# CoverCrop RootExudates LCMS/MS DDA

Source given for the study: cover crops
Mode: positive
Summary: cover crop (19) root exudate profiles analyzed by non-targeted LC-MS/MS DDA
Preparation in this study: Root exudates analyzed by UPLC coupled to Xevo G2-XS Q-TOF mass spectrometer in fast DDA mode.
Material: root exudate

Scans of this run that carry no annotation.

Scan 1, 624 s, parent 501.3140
121.0576   373
154.0465   388
165.0970   999
165.1689   298
175.0687   358
195.1398   298
212.2476   447
267.1418   507
272.9016   313
291.2299   537
316.0901   298
356.6679   358
422.2390   492
443.3262   313
461.2627   313
461.2774   313
461.3133   805
483.3325   551

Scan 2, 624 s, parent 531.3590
136.0423   371
157.0822   357
293.1494   714
299.1847   471
307.2464   999
316.1967   757
349.2735   557
353.0601   328
388.2661   443
401.2258   557
445.2816   500
465.2734   343
468.8006   542
472.1636   500
472.3387   343
491.3336   767
492.3124   414
505.3364   357

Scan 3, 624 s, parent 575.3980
123.1207   460
149.1015   999
161.0207   420
215.9925   420
218.1305   600
243.1769   400
278.2210   859
347.2478   400
359.2081   400
463.2377   600
488.9936   460
489.3203   919
507.2504   679
534.2081   580
534.2689   460
558.2628   440
558.3161   660
569.3397   580

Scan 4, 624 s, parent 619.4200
83.0863   399
188.9292   460
191.0913   479
265.1799   439
305.3364   420
323.7769   699
329.2392   399
335.2077   420
356.8401   420
362.8449   719
422.2592   599
438.3001   819
513.3124   999
517.2318   399
521.3237   619
525.0482   500
566.7831   420
585.3581   420

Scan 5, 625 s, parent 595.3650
82.9494   587
113.0600   391
123.9385   411
279.1841   431
307.1612   372
309.2122   372
344.0881   960
369.2538   509
399.2432   450
419.0738   979
522.2210   646
535.3383   509
536.2468   999
542.2874   391
552.2214   411
552.4313   450
564.9892   391
577.4056   411

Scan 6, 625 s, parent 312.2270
95.0808   328
105.0694   433
121.1017   313
136.0547   313
152.0276   313
153.0930   731
187.0611   313
198.1241   343
211.0727   522
213.1375   343
225.0164   358
225.0745   731
236.1808   999
254.1233   417
266.2939   328
267.1279   343
267.1371   447
296.1667   924

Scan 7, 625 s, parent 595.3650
123.9416   542
127.0964   599
221.0413   542
225.8817   599
231.9848   571
265.2513   571
281.8492   628
292.0900   999
296.2034   514
315.1858   713
317.1755   514
319.9420   742
331.1791   542
346.1607   771
351.1821   571
498.7338   542
514.8267   542
578.2532   742

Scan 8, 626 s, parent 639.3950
131.0855   423
134.0906   390
157.1250   593
157.1324   565
158.1299   406
166.9211   423
363.0712   406
384.3025   474
440.2066   474
456.3423   559
509.0815   390
528.7490   559
536.8600   542
540.6536   406
553.3943   474
580.8925   423
603.3909   542
624.2219   999

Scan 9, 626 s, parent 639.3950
93.0759   313
99.0829   358
101.0943   298
106.0706   328
118.1004   403
146.0632   298
157.1289   850
173.1170   298
201.1143   477
296.1442   328
361.1664   671
371.1690   999
436.1482   999
471.2945   343
517.1730   328
539.0235   432
604.1870   388
636.6041   567

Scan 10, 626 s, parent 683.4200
80.9471   317
125.0221   247
191.1104   306
209.0827   223
331.9807   329
340.8640   212
341.0264   247
350.7738   341
511.6837   235
525.3370   776
533.0043   270
538.1240   999
565.1872   258
574.9640   235
585.4933   247
587.8244   529
619.3640   235
666.4368   729

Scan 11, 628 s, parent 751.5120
107.9706   50
200.1706   62
303.1100   108
372.8467   48
403.2203   74
412.9047   86
415.9041   57
496.7238   144
512.2598   48
518.6813   48
531.8111   50
644.3027   81
667.8885   57
673.2385   55
692.0677   50
711.4296   62
712.2888   67
751.5178   999

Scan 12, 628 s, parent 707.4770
203.1386   486
210.8243   540
226.2519   486
238.1485   891
334.1130   540
457.3564   729
460.6804   675
484.2410   783
498.1949   621
549.3268   540
567.5063   594
610.3760   810
616.9346   540
626.4992   729
662.3194   999
662.4675   540
662.5539   702
691.4373   864

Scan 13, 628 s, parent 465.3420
127.0753   12
135.0744   10
207.0581   11
223.0738   11
235.1265   25
281.1350   65
286.1328   15
291.1026   12
302.2507   17
339.2139   11
365.1936   293
379.1918   18
384.2137   11
384.9479   11
386.1236   11
425.2160   999
425.2531   11
435.0815   15

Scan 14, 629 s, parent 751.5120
159.1395   75
253.0649   52
323.1443   72
384.8101   52
407.9198   52
418.9012   57
421.2317   86
425.2018   57
525.0928   63
548.9340   117
559.2582   54
600.2580   57
606.7833   54
635.2573   54
708.3120   57
728.8605   95
731.0372   60
751.5211   999

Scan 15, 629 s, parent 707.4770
219.1704   599
220.8466   725
473.9438   599
494.2527   524
506.5821   749
520.3530   650
526.5384   599
535.2848   650
546.4894   650
557.0490   999
583.9660   549
600.7188   524
638.2153   549
647.4304   974
649.4588   974
663.2683   700
679.7625   549
694.4360   549

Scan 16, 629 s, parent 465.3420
131.0722   38
133.0850   38
207.0139   37
248.8558   58
281.1530   38
352.7904   38
365.1892   301
365.2053   124
369.1485   91
373.3263   37
385.1835   37
402.1759   85
425.2130   999
425.2301   475
426.2159   74
447.2253   90
448.2501   45
465.3488   72

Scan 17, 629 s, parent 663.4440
89.0595   487
127.0897   487
205.1488   682
315.1902   585
323.1869   999
341.2700   585
356.1800   585
374.1504   609
385.2010   658
503.4610   609
523.3996   682
552.3552   731
565.3348   828
580.4192   633
618.1575   926
646.3152   536
648.6920   512
651.6655   512

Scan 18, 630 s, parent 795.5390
415.2049   46
423.8574   41
466.2418   51
523.3440   41
550.6945   48
566.8116   44
577.2972   53
627.3354   44
633.9017   44
640.4508   90
648.5017   46
657.1463   46
719.9110   46
724.3756   46
777.5659   44
795.5309   999

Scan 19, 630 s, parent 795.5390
79.0567   999
205.0841   500
379.0226   333
472.0710   407
506.2689   796
567.0107   481
595.2372   648
601.8909   463
625.7180   518
655.3547   351
666.0559   555
691.6219   481
702.9696   389
705.3176   370
725.3721   537
749.2932   444

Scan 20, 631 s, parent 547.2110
131.0766   589
230.0518   538
267.1670   512
270.8651   512
275.1955   589
303.2576   691
313.1060   538
349.2061   512
359.9869   512
365.8624   999
376.1865   691
380.4663   563
405.1917   512
436.1837   666
453.2996   691
457.2598   947
467.2554   512
530.3399   742

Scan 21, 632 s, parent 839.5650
306.2488   135
307.1956   74
368.0320   103
435.8546   181
498.3271   86
550.0207   94
580.2226   90
587.1819   82
595.1629   168
682.3237   94
693.7050   82
696.3643   111
754.9050   86
757.9370   98
794.7397   74
800.2681   82
839.5590   999

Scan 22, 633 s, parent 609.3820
135.0821   127
267.0091   235
355.0420   158
367.0207   127
378.9570   140
393.1597   146
435.2240   165
435.2776   178
455.2476   190
463.2585   158
479.1024   158
488.3504   165
518.4865   216
531.2567   406
567.9521   120
569.3151   241
570.0710   152
609.3760   999

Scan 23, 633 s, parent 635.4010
193.0616   115
247.2075   110
268.8773   110
305.2403   128
324.8977   132
352.0333   176
379.1784   150
391.2339   260
454.9834   132
489.4823   132
517.3929   282
549.2749   106
554.9652   159
575.4211   207
592.3243   256
594.0769   225
607.3918   137
635.4101   999

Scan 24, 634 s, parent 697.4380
159.1355   714
174.0375   599
300.2077   571
305.2623   514
313.1864   571
512.2558   599
555.1143   542
558.3712   999
569.3891   913
571.9460   771
572.0825   628
638.9493   542
653.4199   685
658.1978   571
679.6701   599
680.4256   514
687.4419   656

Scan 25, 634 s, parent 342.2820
131.0867   315
139.0106   287
156.0917   274
157.1081   438
176.1161   821
187.1492   876
227.1127   383
233.1238   287
238.0784   315
238.0887   356
244.1135   328
263.0928   369
301.0616   328
301.0851   780
302.2341   531
302.2446   342
325.2508   287
342.2844   999

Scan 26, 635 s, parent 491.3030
139.9179   56
236.0689   82
245.0675   98
260.0904   68
288.1468   59
307.7169   62
349.2026   70
360.7684   73
381.7161   73
409.1679   70
422.2218   84
431.2778   76
435.1008   70
445.3933   183
450.2241   70
451.2916   215
451.3313   59
491.3048   999

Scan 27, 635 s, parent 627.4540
89.0585   759
89.0625   395
90.0637   213
133.0851   427
133.0940   999
157.0838   213
173.1258   272
198.1428   233
214.2280   291
245.0696   291
257.2614   291
265.1736   281
293.1578   543
318.7981   359
318.9697   233
471.2870   272
519.8189   475
549.3478   223

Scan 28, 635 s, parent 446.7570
93.0622   281
102.0638   352
107.0896   802
133.0884   366
164.1212   352
169.1026   310
191.0670   450
193.0550   479
240.8666   479
272.1078   464
304.2352   591
318.2196   324
328.8106   352
344.0598   338
365.0692   999
365.1573   324
387.2853   310
401.2914   352

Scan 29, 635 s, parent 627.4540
89.0578   260
89.0653   999
111.1118   137
117.0923   257
133.0813   164
133.0889   354
177.1189   133
221.1406   137
227.1095   137
257.2477   234
301.1974   137
305.1138   137
458.1682   131
479.3031   148
527.3355   160
583.3933   188
595.4035   205
619.2189   137

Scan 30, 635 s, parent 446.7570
106.9524   532
177.0151   483
190.1400   435
215.0997   387
220.1476   822
226.8913   338
233.0510   306
251.1333   435
256.1135   822
271.0281   403
285.1556   467
289.1359   387
365.2114   999
366.1649   387
385.3064   322
387.2416   338
389.2658   516
406.0707   322

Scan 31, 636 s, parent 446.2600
67.0573   393
71.9788   410
98.0304   357
105.0380   357
123.0774   375
128.0598   393
184.8876   446
275.8568   446
277.1004   428
316.2406   732
328.7525   999
353.2597   482
359.8847   428
364.0603   482
405.1896   517
406.1983   839
418.3252   375
438.2274   410

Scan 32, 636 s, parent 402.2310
81.0699   568
84.0434   477
87.0442   454
102.0674   999
137.0656   726
140.0692   477
149.0248   636
161.1332   568
209.1386   522
229.0598   477
233.0860   795
333.2059   568
361.2154   477
362.1726   477
362.2426   477
362.2904   659
384.2801   613
396.3832   522

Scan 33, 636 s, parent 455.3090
58.0388   271
73.0267   530
85.0418   284
178.1156   296
185.1223   296
217.2001   851
241.1064   358
251.1782   321
252.1780   271
274.2876   407
289.1850   321
374.1652   481
377.8593   999
412.9583   333
415.2293   432
420.3362   284
423.3473   407
437.3044   481

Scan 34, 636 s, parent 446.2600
102.0633   349
127.0732   285
147.0016   285
183.1245   999
191.1023   428
199.1191   586
247.0443   444
257.1527   333
276.7722   317
334.2492   365
341.1571   460
359.1030   365
364.0812   349
405.1813   333
405.2019   365
407.1762   317
437.8552   317
438.4591   396

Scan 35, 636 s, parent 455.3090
95.0827   404
102.0670   510
119.0874   447
133.0860   489
138.0638   978
143.1210   468
155.1105   829
161.1257   510
227.1959   510
256.2746   765
257.1519   893
283.2660   553
304.1696   999
312.9874   659
352.2792   553
361.2017   510
373.7429   425
415.2280   425

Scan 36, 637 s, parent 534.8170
87.0433   406
102.0935   390
133.1020   390
193.0849   406
213.0414   437
281.0931   437
295.1745   328
311.1780   406
311.3089   952
363.7959   999
375.1642   390
408.7962   468
424.2648   484
453.7896   999
467.3150   359
478.1217   375
495.1351   656
496.8086   422

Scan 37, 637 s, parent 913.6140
247.1317   36
564.3352   34
574.8207   37
586.2876   61
617.3427   34
639.0539   34
682.2335   34
715.4832   143
733.4512   72
745.4382   37
811.4272   34
827.2593   43
830.4410   46
868.1747   36
882.4815   41
885.4692   73
894.3562   66
913.6232   999

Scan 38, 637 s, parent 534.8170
137.1306   490
143.0936   908
164.0316   781
274.8074   436
293.1428   436
329.1613   854
334.6607   418
349.7225   436
351.6953   999
370.6648   454
389.2318   436
408.7796   618
434.8455   454
444.2249   727
493.3472   418
500.8179   418
517.3527   563
517.3916   436

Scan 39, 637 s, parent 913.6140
384.7562   28
467.1117   35
602.3473   28
679.6777   31
703.9055   31
738.8582   52
741.8711   33
757.2955   35
779.9660   28
822.5981   30
845.9743   94
849.3029   39
913.6122   999

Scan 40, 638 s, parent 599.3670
91.0776   508
133.0824   949
140.0812   999
146.0811   459
207.1407   508
250.1860   475
257.2463   410
265.1001   393
290.9433   590
306.0743   377
324.2062   524
372.1866   836
416.9961   360
505.1720   557
536.3144   524
560.1143   426
565.1284   393
583.4315   459

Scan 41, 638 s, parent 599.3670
89.0609   667
112.1159   489
133.0910   999
133.0992   335
167.0293   296
177.1233   489
207.1020   296
305.1025   296
310.1805   341
442.7467   370
452.7929   356
480.7387   296
491.2826   296
500.7911   460
538.2437   311
550.0065   875
581.3414   311
581.4165   356

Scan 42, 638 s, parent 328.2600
91.0557   690
146.9936   545
160.0898   490
178.1628   581
182.8682   436
189.0530   381
204.8615   381
204.8696   581
225.1398   400
229.0175   454
231.1382   436
247.3065   835
253.1631   472
287.2616   635
289.2820   999
311.1858   454
313.2866   400
328.2625   908

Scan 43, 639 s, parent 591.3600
179.1790   446
233.0708   574
261.1243   808
307.0766   425
309.1652   489
312.2685   425
349.2411   446
359.2698   553
395.3289   489
419.2861   425
445.2064   595
447.1188   553
460.3037   595
493.3620   701
496.2690   553
548.4729   531
555.3454   446
574.3383   999

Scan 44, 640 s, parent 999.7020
610.7891   46
611.2866   48
668.7211   51
743.9293   46
816.4288   59
831.3080   46
836.6099   54
844.4957   51
857.4533   117
884.1530   56
962.2877   54
981.6192   46
992.0269   79
999.6882   999

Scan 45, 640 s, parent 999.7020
545.3141   575
641.8684   606
667.4023   818
672.9106   545
673.4044   696
787.0049   878
812.2606   757
821.8416   939
848.2456   606
853.1536   606
874.9306   999
881.9163   848
902.3719   606
914.9187   606
917.9629   545
957.4890   636
965.6288   727

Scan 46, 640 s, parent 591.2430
116.8902   431
178.9693   999
184.1380   411
315.0331   392
344.2261   353
355.1344   744
412.0399   353
457.2795   353
471.7442   490
511.2823   353
526.3000   372
526.9082   470
550.3784   627
556.3552   509
558.1824   353
589.6074   744

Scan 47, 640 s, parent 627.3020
132.0395   300
261.2035   333
304.9835   450
315.1633   350
388.1031   333
410.9680   466
440.7457   366
453.1476   516
459.2285   666
498.3876   383
563.4592   383
565.2540   317
570.2336   483
570.2787   450
576.3992   383
596.3817   949
599.3143   999
608.9913   333

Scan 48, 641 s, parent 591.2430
139.0719   333
164.9280   433
255.1027   333
277.9259   416
288.1462   400
300.9198   999
313.2297   865
314.2751   433
315.0097   333
323.1429   333
331.3032   583
349.3346   466
394.8749   433
422.0250   466
546.0247   350
551.2184   616
555.3640   500
556.3619   500

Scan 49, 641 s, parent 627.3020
141.0783   522
221.1341   454
278.2195   999
327.1854   454
331.1584   545
365.2240   431
445.9774   590
455.1798   613
461.3328   636
470.2749   658
498.3153   840
533.0864   454
540.3802   522
569.2791   431
569.6498   908
582.4202   545
592.3697   431
595.3552   794

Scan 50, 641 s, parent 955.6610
498.1894   28
588.9955   34
612.0710   26
613.1979   53
613.3731   31
646.4045   27
654.1968   40
704.4652   36
708.4725   79
871.5419   27
874.0017   28
879.4542   26
879.9332   25
905.8243   35
911.0143   34
914.9668   25
935.4994   35
955.6577   999

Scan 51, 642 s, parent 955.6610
162.9880   25
255.1555   31
438.9637   25
522.8232   55
566.7656   25
577.2863   31
585.2582   60
604.5218   24
682.3607   24
744.8883   45
813.4520   24
845.7395   32
872.8872   27
910.9136   42
934.4865   65
946.4260   25
950.2967   25
955.6591   999

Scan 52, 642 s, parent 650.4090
89.0555   531
107.9649   404
130.0352   574
184.0730   468
207.0461   404
303.0576   680
319.1591   404
329.8271   425
337.2442   957
393.2551   510
427.2346   510
436.2135   404
473.0346   425
486.1303   404
511.3213   510
614.4561   659
633.3235   425
650.4011   999

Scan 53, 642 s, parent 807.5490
355.1382   81
404.7492   35
452.2113   33
622.9593   54
624.9986   59
629.3936   36
637.6326   40
641.3586   50
654.3860   33
664.7837   35
670.1576   57
670.2076   38
727.3028   74
748.4662   47
768.3328   54
807.5553   999

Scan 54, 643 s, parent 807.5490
215.1418   53
285.0887   48
385.1541   48
440.0072   53
498.3899   48
499.3716   48
555.8229   48
577.3282   46
588.0419   44
612.8344   48
633.8447   46
648.3987   53
660.2982   90
685.9590   58
731.2224   75
765.4103   65
766.9397   65
807.5385   999

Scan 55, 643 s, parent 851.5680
184.0728   67
293.1200   65
444.2355   62
466.1958   54
490.1942   57
625.0198   54
626.4478   67
643.4205   51
681.6622   59
692.7108   62
700.3005   84
725.9194   62
731.7823   54
749.9607   49
750.1437   81
767.4890   51
832.8171   57
851.5802   999

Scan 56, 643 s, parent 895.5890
385.2390   577
386.7023   466
464.3962   466
515.1481   999
647.4706   444
756.4614   577
779.2940   466
814.1912   400
850.3882   400
851.2277   511
879.5388   733
880.2875   400

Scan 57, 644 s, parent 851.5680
117.0978   57
320.1203   45
327.1450   42
403.8725   100
449.2676   34
452.7128   55
575.2780   47
616.0272   40
626.3193   34
646.9697   36
706.2014   42
764.0004   38
783.3030   34
792.8736   36
807.0195   45
807.4369   34
832.4672   96
851.5793   999

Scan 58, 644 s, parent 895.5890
343.2520   140
485.8971   89
687.9532   110
810.4069   89
810.8749   110
819.8615   106
829.5198   80
830.6501   102
853.2590   140
859.4370   127
895.5898   999

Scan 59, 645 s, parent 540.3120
87.0451   722
105.0681   611
135.1159   583
136.9216   833
193.1409   999
218.9833   944
233.1316   555
238.1403   722
248.1980   777
281.2578   861
289.2339   694
303.1575   611
324.0059   638
399.2778   833
407.3460   861
418.2504   666
453.8691   638
499.2075   638

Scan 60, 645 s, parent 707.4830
135.1237   999
159.1335   543
276.2277   799
298.7862   514
333.1688   514
361.0087   799
374.1839   514
454.3099   571
479.8854   571
483.2914   714
518.2958   685
526.7462   543
645.2739   628
650.3805   571
672.6457   742
678.1349   628
689.5282   942
690.6531   771

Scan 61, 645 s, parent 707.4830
170.1484   58
240.1887   50
297.8109   50
302.0174   67
318.6952   46
330.8835   50
365.2231   48
374.3054   50
377.2204   62
396.2003   62
441.1931   46
471.0800   48
503.1925   55
539.3020   48
564.4973   65
588.3824   58
616.4072   48
707.4872   999

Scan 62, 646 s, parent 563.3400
133.0866   444
148.9888   533
196.8617   533
252.2356   733
295.2121   466
311.0738   577
338.4020   533
368.1763   844
378.3771   777
389.2203   533
437.2399   999
440.7729   444
441.8111   928
441.8241   489
470.8468   644
531.3152   600
541.3344   533
545.3531   822

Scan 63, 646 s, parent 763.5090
215.0192   37
350.8665   28
381.1387   39
436.7365   72
485.2367   39
522.3204   28
547.4160   31
592.0259   27
604.9831   27
643.1077   31
647.3803   36
656.7689   53
707.3912   48
720.3811   161
723.0378   40
730.8889   36
746.5299   30
763.5171   999

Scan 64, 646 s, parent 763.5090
89.0611   24
165.0611   24
193.0768   46
296.9162   53
355.1531   30
401.2115   24
421.1727   29
544.2350   26
582.0682   30
652.4771   29
658.8872   30
681.9738   34
706.1881   103
718.3788   38
722.1619   27
763.5177   999

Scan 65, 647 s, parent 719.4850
140.0256   24
281.0593   27
303.2439   34
353.0609   24
355.2730   25
401.2715   22
507.9568   22
551.4231   64
561.2830   25
637.9969   29
675.1451   22
679.4066   44
685.4106   29
719.4949   999

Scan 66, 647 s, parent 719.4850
245.1592   34
277.0896   28
279.0041   27
346.0189   27
389.2314   44
392.1812   38
411.9926   37
434.8279   28
464.2153   38
511.1998   34
525.1646   28
567.0991   37
629.3466   28
637.0098   33
639.3373   31
661.4622   37
680.4203   30
719.4856   999

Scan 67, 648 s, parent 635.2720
80.0537   481
270.1222   370
277.0405   573
285.0029   518
308.2907   500
311.1756   352
341.1832   851
359.2186   370
411.1782   999
495.3179   370
509.2257   481
553.2899   407
595.0316   444
595.2300   944
595.2911   352
595.3470   370
599.8860   444
613.3419   573

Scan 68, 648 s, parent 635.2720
273.2247   440
288.1062   322
299.1677   372
322.2818   338
353.1764   389
395.9392   999
405.3079   389
425.1504   372
434.0299   406
451.2056   508
456.9967   322
521.2852   322
551.3454   660
556.3226   338
590.9229   406
598.3235   406
607.3804   338
608.3450   338

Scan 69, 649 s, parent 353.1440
135.1104   115
137.1361   139
150.0950   135
163.0677   115
171.0008   221
179.1483   149
181.0546   259
189.0161   999
194.9413   403
210.8796   159
211.1733   110
252.8728   110
261.1118   149
275.2088   183
278.1562   269
295.2135   221
301.2601   154
318.1730   226

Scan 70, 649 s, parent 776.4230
89.0576   31
184.0733   26
199.0975   31
251.1698   32
276.0899   24
385.1956   69
397.2024   26
439.2615   24
447.2448   99
475.1400   51
475.2999   35
628.8323   30
668.3172   39
669.0047   45
694.9541   26
694.9831   39
709.4732   26
776.4336   999

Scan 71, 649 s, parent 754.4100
147.0589   42
159.9519   18
221.1402   11
233.1685   11
293.0497   11
319.8187   12
397.2115   12
438.4373   11
601.5519   13
640.9833   10
654.6699   20
672.8843   14
672.9517   11
682.5690   10
694.9193   13
754.4147   999

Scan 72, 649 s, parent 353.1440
108.0892   149
112.0454   128
153.0658   229
157.1609   159
168.1524   138
189.0161   999
195.1057   144
207.1017   361
207.9712   181
209.1126   138
249.1451   133
252.8893   377
254.8751   244
271.0978   271
279.1591   154
301.3049   223
312.3269   159
315.2079   144

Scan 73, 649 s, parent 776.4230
160.9737   19
277.1800   25
344.1966   18
454.0234   23
458.7249   30
471.2528   17
496.2618   20
544.9659   17
561.3095   22
596.5882   17
602.4526   25
623.2030   15
656.4416   17
680.6991   22
717.3731   29
736.2693   38
753.4725   22
776.4306   999

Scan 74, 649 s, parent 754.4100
140.0699   10
199.1208   9
361.7577   9
366.2115   10
384.1946   16
457.0513   11
587.0656   14
589.7964   9
603.4228   9
619.3032   13
653.8884   12
666.8628   10
683.1338   10
688.3688   9
708.4026   15
725.4035   12
737.3118   9
754.4184   999
